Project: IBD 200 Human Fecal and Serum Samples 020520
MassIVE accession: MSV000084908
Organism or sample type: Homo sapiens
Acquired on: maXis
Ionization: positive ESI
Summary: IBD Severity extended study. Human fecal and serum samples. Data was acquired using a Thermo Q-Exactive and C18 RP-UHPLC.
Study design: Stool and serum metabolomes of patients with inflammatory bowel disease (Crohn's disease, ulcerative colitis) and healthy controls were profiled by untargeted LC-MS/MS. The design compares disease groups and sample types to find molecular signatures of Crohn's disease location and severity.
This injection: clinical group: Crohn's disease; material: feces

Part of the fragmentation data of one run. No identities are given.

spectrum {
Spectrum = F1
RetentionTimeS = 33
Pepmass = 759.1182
#m/e	RA
121.062	4670
122.067	503
138.089	1935
139.092	238
622.028	10000
623.034	1628
624.032	327
}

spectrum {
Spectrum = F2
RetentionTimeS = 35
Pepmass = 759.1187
#m/e	RA
121.062	3611
122.066	479
138.089	2366
139.093	211
622.029	10000
623.032	1558
624.030	311
}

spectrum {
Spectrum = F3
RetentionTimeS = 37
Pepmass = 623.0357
#m/e	RA
331.953	802
351.956	676
393.968	1208
413.975	1040
415.971	1227
455.986	1321
457.981	439
475.992	1342
477.988	2947
478.980	462
540.006	7131
541.010	746
558.016	3088
559.019	398
623.032	10000
}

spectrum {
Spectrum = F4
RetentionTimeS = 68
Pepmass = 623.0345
#m/e	RA
289.941	439
331.953	701
351.958	694
353.958	411
393.969	1428
395.965	418
413.976	835
415.972	1324
455.987	1319
457.987	493
475.993	2227
477.987	3003
540.005	9531
541.010	1099
558.017	2453
623.032	10000
}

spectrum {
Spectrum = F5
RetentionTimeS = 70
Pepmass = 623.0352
#m/e	RA
331.956	518
351.960	383
393.969	1598
413.977	653
415.973	1141
455.986	1209
457.980	670
475.991	1598
477.989	2356
478.978	468
540.006	7493
541.014	875
558.015	2191
623.032	10000
}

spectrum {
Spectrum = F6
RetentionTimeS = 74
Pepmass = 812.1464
#m/e	RA
148.074	2607
149.076	493
160.072	10000
161.076	1384
191.116	9414
192.118	1785
622.020	782
644.013	1614
}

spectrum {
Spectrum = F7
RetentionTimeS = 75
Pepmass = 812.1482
#m/e	RA
148.074	2019
149.078	725
160.073	10000
161.075	483
164.980	455
191.117	9146
192.121	512
193.055	632
622.043	626
643.999	782
}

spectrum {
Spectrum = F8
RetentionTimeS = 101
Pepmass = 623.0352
#m/e	RA
291.936	502
331.953	959
333.947	505
351.958	570
353.954	496
373.962	414
393.971	1221
395.965	625
413.977	1218
415.969	1075
416.960	438
455.987	1543
457.985	456
475.991	1899
477.990	3681
540.005	9861
541.007	1034
558.016	3168
623.032	10000
}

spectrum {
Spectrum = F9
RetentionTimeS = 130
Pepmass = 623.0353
#m/e	RA
289.941	591
331.951	740
351.958	529
393.970	1316
413.977	686
415.969	1247
455.984	1084
457.983	585
475.992	1693
477.987	3165
540.005	8328
541.006	754
558.016	2502
623.032	10000
}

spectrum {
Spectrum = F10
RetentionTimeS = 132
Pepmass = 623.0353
#m/e	RA
289.940	438
331.952	656
351.958	495
393.971	1262
413.973	744
415.973	1029
455.986	1314
475.992	1594
477.987	2714
478.982	374
540.006	8463
541.005	1023
558.015	2581
559.017	436
623.033	10000
}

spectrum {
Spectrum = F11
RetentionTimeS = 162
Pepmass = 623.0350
#m/e	RA
289.937	359
331.952	647
351.959	655
353.956	327
393.970	1211
413.976	657
415.975	844
455.980	894
457.983	345
475.992	1493
477.991	2269
540.005	6589
541.008	1120
558.017	2154
623.031	10000
}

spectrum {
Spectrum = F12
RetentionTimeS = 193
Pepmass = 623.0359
#m/e	RA
331.953	547
352.948	411
393.972	1410
413.974	933
415.970	885
455.990	1059
457.980	690
475.991	1266
477.987	2486
478.976	379
540.003	8107
541.008	992
558.018	2277
623.032	10000
}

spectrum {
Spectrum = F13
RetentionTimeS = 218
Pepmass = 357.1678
#m/e	RA
237.051	1685
296.869	1790
304.141	2131
335.156	3501
357.163	10000
}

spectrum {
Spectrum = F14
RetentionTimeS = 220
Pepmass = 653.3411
#m/e	RA
133.084	4851
371.861	3772
622.035	3833
653.341	10000
}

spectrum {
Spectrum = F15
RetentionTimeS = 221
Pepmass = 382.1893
#m/e	RA
86.094	208
133.087	247
188.912	201
206.929	261
295.194	201
363.408	226
368.192	215
379.174	339
379.674	307
380.179	321
382.187	10000
}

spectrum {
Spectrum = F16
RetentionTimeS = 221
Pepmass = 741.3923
#m/e	RA
644.010	69
661.782	68
741.390	10000
}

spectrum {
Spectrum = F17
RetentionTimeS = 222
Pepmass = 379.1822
#m/e	RA
131.000	6607
165.068	6607
207.054	5982
233.068	9909
238.088	7680
260.109	10000
262.139	7858
274.974	7771
313.137	6520
314.152	5895
331.215	5717
357.160	6429
}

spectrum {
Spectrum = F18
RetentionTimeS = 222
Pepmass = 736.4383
#m/e	RA
87.043	1495
155.069	1562
644.007	10000
644.736	1272
736.433	1764
}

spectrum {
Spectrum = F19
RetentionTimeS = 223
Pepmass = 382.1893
#m/e	RA
327.892	453
331.212	659
332.214	643
333.221	635
382.186	10000
}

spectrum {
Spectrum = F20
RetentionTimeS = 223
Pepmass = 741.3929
#m/e	RA
496.778	233
741.390	10000
}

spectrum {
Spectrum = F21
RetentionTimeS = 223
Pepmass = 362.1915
#m/e	RA
299.039	1288
338.912	2332
360.169	1514
362.189	10000
}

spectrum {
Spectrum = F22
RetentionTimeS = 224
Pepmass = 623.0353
#m/e	RA
125.989	441
331.947	458
351.956	556
393.970	1455
395.967	441
413.976	992
415.972	912
455.985	1319
457.981	708
475.992	1181
477.989	2383
540.006	7701
541.006	706
542.012	371
558.014	2573
623.032	10000
}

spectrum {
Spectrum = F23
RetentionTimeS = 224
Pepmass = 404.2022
#m/e	RA
89.056	205
129.049	205
342.983	168
379.180	214
401.192	269
401.694	255
402.190	185
404.200	10000
}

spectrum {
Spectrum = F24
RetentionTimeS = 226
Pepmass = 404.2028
#m/e	RA
69.031	208
120.079	163
123.078	174
175.114	165
231.101	248
294.128	180
375.948	165
393.211	174
401.692	396
404.198	10000
}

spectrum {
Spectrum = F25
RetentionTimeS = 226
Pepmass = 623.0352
#m/e	RA
269.936	453
331.951	555
393.970	1186
413.974	592
415.971	923
455.986	1618
457.977	453
475.990	1323
477.988	3104
540.006	8354
541.005	663
558.016	2032
559.021	402
623.031	10000
}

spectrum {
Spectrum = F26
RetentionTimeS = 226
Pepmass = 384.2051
#m/e	RA
350.887	399
381.694	372
382.187	679
384.200	10000
}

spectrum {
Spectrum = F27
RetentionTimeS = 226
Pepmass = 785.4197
#m/e	RA
488.544	217
785.414	10000
}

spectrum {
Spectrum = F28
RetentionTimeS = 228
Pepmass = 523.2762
#m/e	RA
133.088	409
362.958	281
520.261	823
520.760	2094
521.258	585
523.271	10000
}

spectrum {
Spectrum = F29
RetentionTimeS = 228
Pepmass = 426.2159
#m/e	RA
99.041	98
347.161	86
351.169	76
352.970	72
401.188	73
423.205	192
423.707	565
424.202	154
424.665	76
426.213	10000
}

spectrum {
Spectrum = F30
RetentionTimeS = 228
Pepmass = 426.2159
#m/e	RA
177.113	170
285.116	139
323.913	126
391.194	135
423.205	278
423.701	394
424.199	114
426.213	10000
}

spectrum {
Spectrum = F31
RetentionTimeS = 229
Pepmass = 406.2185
#m/e	RA
87.041	327
89.057	272
133.085	871
155.067	594
173.078	268
181.015	286
193.071	554
239.146	286
403.208	345
403.708	1184
404.203	1479
404.703	558
406.218	10000
}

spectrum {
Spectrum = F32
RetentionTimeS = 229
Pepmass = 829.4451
#m/e	RA
607.642	328
622.030	374
829.442	10000
}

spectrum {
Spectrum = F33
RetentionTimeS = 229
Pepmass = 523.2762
#m/e	RA
89.057	357
133.084	374
520.260	1122
520.766	1635
523.273	10000
}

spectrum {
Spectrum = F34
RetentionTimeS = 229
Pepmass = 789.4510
#m/e	RA
488.890	469
785.416	1362
786.429	1113
787.424	1302
789.448	10000
}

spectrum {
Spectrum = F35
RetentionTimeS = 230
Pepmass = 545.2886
#m/e	RA
113.057	159
133.080	122
155.068	118
177.111	163
195.119	123
437.926	120
542.275	1453
542.776	748
543.276	179
545.285	10000
}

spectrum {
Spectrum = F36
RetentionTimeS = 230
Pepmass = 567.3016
#m/e	RA
89.059	689
177.108	665
195.120	500
564.279	583
565.310	623
565.373	640
567.297	10000
}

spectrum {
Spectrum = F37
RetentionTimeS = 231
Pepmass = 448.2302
#m/e	RA
173.943	89
445.220	366
445.721	456
446.224	99
448.226	10000
}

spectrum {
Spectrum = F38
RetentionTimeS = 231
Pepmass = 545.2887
#m/e	RA
89.059	724
120.080	208
133.085	1223
155.069	198
177.107	489
178.115	205
195.128	246
230.161	212
243.123	249
409.905	226
454.878	202
478.941	208
542.272	786
542.777	847
543.278	759
543.783	249
545.284	10000
}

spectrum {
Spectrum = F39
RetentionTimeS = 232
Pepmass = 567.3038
#m/e	RA
89.059	149
133.084	261
134.092	130
155.068	149
212.993	98
339.163	259
452.247	156
564.290	979
564.790	825
565.290	332
565.781	129
567.298	10000
}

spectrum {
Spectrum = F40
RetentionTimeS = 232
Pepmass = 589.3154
#m/e	RA
89.059	372
133.085	501
177.112	428
497.208	321
586.308	1340
586.814	400
587.061	321
587.306	980
589.313	10000
}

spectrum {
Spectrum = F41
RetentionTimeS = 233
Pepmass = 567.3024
#m/e	RA
95.045	109
133.084	367
177.111	82
217.104	125
221.138	94
339.165	94
504.579	107
564.290	1512
564.352	131
564.790	558
565.290	340
565.797	97
567.297	10000
}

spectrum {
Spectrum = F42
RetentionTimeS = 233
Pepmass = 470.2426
#m/e	RA
111.041	130
144.072	128
192.900	119
304.130	154
392.185	113
435.222	173
467.233	548
467.734	364
468.222	204
470.240	10000
}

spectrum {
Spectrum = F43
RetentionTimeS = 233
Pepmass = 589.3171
#m/e	RA
89.059	591
103.040	232
111.044	247
133.085	1058
155.067	344
199.092	374
239.147	336
263.135	220
287.147	278
415.247	239
437.234	421
477.010	232
586.302	2642
586.805	1170
587.322	1042
589.311	10000
}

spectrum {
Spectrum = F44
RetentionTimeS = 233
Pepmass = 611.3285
#m/e	RA
89.059	306
542.229	202
590.032	306
608.309	1455
608.815	393
611.326	10000
}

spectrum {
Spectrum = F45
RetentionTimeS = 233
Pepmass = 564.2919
#m/e	RA
89.059	2157
133.083	2817
175.095	1548
243.120	2610
287.149	2712
419.231	1130
564.293	10000
}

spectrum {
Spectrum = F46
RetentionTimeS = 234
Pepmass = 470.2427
#m/e	RA
254.152	171
323.195	143
331.183	143
450.278	176
467.232	747
467.731	493
470.240	10000
}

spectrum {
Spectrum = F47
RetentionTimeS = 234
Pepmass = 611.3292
#m/e	RA
89.057	560
133.089	455
177.111	530
221.134	300
287.148	305
303.089	420
590.293	305
608.315	1290
608.821	875
609.311	590
611.324	10000
}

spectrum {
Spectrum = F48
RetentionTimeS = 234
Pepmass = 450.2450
#m/e	RA
89.057	526
447.232	798
448.229	2537
448.734	1071
450.242	10000
}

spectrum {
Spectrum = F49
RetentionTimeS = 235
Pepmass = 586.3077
#m/e	RA
89.057	1187
111.041	485
133.084	1306
177.108	435
437.235	745
454.851	674
497.105	555
563.515	428
586.299	10000
}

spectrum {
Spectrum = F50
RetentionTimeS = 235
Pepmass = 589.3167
#m/e	RA
89.058	782
95.049	167
133.084	780
134.085	138
137.055	129
155.064	163
173.078	121
175.092	220
177.110	328
181.084	120
199.097	112
201.108	156
221.128	115
229.154	132
243.117	114
261.122	109
283.169	115
375.197	161
586.300	1434
586.801	891
587.302	205
589.311	10000
}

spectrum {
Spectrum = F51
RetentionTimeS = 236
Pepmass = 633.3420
#m/e	RA
89.056	243
133.084	222
261.132	182
481.258	191
620.273	191
622.029	234
630.327	1644
631.332	1130
633.337	10000
}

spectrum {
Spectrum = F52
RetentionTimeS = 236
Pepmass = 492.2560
#m/e	RA
440.187	132
489.244	146
489.743	335
490.242	126
492.253	10000
}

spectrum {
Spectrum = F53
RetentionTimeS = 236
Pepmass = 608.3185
#m/e	RA
89.059	998
133.084	1111
155.069	318
177.109	550
181.088	318
283.164	410
287.154	383
375.199	394
393.212	307
437.241	421
608.316	10000
}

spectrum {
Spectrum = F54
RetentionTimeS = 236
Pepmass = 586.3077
#m/e	RA
89.057	5054
111.042	1930
133.084	10000
137.065	1473
157.086	1368
177.111	1210
199.095	1368
239.143	1088
243.118	1982
261.127	1017
327.202	1070
371.225	1263
375.203	1053
531.962	1017
583.321	1140
}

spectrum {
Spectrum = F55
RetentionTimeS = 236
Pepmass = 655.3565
#m/e	RA
89.058	776
133.082	219
590.315	202
591.242	216
611.115	219
652.342	1406
652.842	818
653.273	254
653.347	519
653.849	209
655.353	10000
}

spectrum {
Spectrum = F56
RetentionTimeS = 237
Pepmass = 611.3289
#m/e	RA
87.040	67
89.058	201
133.083	295
137.058	51
155.064	85
177.111	148
199.092	63
239.144	80
371.219	51
481.262	78
590.803	54
608.316	1594
608.819	850
609.312	349
609.825	185
611.325	10000
}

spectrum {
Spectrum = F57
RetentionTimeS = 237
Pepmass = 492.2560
#m/e	RA
215.106	586
434.193	720
435.210	542
489.239	1226
489.752	684
492.254	10000
}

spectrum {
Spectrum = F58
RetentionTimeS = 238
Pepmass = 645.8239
#m/e	RA
87.044	405
89.057	1089
133.084	918
177.112	493
349.184	534
393.215	374
481.259	856
525.288	529
526.293	394
611.326	2474
611.821	1416
612.323	602
612.859	420
619.313	783
619.798	389
620.307	752
620.803	316
644.013	10000
}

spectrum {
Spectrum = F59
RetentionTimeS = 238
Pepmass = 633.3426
#m/e	RA
89.058	235
133.083	416
177.110	109
199.091	52
221.138	54
239.147	83
261.129	51
283.173	60
327.202	52
393.200	56
419.228	68
437.231	55
630.330	1572
630.832	939
631.326	218
631.834	149
633.338	10000
}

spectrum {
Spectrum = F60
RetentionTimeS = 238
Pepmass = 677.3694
#m/e	RA
133.082	228
175.092	269
177.112	424
316.180	164
658.297	167
666.873	269
674.354	991
674.857	919
675.355	282
675.862	161
677.363	10000
}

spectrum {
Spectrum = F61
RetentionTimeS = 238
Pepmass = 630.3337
#m/e	RA
89.057	1674
133.084	2212
155.065	352
173.075	327
177.108	1223
221.132	352
245.122	295
261.127	435
283.170	327
287.150	337
463.248	643
481.267	425
622.030	368
622.356	425
622.837	300
630.327	10000
}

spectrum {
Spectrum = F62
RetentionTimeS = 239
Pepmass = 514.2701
#m/e	RA
442.881	306
511.263	565
514.269	10000
}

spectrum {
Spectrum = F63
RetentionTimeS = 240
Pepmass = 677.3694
#m/e	RA
89.058	402
131.069	186
133.083	886
134.090	227
177.111	565
221.130	172
226.949	180
244.119	227
261.132	183
265.165	180
327.205	247
331.170	260
375.196	288
415.257	199
525.284	177
569.316	166
622.020	183
664.320	166
674.357	1421
674.858	776
675.358	903
677.363	10000
}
